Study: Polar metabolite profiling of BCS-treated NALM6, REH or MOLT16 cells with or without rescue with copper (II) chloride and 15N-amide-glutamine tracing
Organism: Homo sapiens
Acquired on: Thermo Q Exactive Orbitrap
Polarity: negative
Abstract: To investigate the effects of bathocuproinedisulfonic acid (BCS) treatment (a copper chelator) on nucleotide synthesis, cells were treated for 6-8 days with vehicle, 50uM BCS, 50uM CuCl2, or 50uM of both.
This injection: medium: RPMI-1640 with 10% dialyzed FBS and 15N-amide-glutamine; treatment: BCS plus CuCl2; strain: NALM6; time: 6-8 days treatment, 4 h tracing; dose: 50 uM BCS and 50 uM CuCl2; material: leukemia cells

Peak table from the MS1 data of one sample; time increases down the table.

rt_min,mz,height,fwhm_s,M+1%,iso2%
6.58,286.972,2.4e5,4,-,-
6.58,338.958,2.4e5,4,-,-
6.58,372.959,2.3e5,5,-,-
6.58,259.871,2.1e5,3,-,-
6.58,270.102,2.0e5,4,-,-
6.58,278.013,1.9e5,4,-,-
6.58,259.967,1.8e5,4,-,-
6.58,244.007,1.5e5,4,-,-
6.60,184.962,2.8e6,4,-,-
6.60,83.025,1.7e6,6,-,-
6.60,197.482,8.0e5,6,-,-
6.60,461.982,1.6e5,6,-,-
6.62,426.954,2.0e5,6,-,-
6.63,111.010,2.6e6,6,-,-
6.63,112.990,2.6e6,6,-,-
6.63,147.031,2.0e6,6,-,-
6.63,94.981,9.0e5,6,-,-
6.63,283.264,2.2e5,5,-,-
6.63,242.177,1.7e5,3,-,-
6.65,351.012,1.1e6,15,-,-
6.65,396.940,3.7e5,6,-,-
6.65,337.013,3.5e5,9,-,-
6.65,368.009,1.9e5,6,-,-
6.70,586.993,3.2e6,4,27,10
6.70,391.034,3.1e6,4,13,-
6.70,395.955,2.8e6,6,-,-
6.70,269.039,2.1e6,7,-,-
6.70,245.016,1.7e6,4,-,-
6.70,594.979,1.1e6,7,-,-
6.70,395.939,9.9e5,7,-,-
6.70,321.985,9.8e5,4,-,-
6.70,584.977,9.6e5,4,-,-
6.70,390.038,9.3e5,4,-,-
6.70,555.020,8.0e5,4,-,-
6.70,382.967,7.2e5,4,-,-
6.70,246.024,7.2e5,4,-,-
6.70,378.969,5.5e5,4,-,-
6.70,316.040,5.2e5,4,-,-
6.70,262.989,4.9e5,9,-,-
6.70,379.979,4.9e5,4,-,-
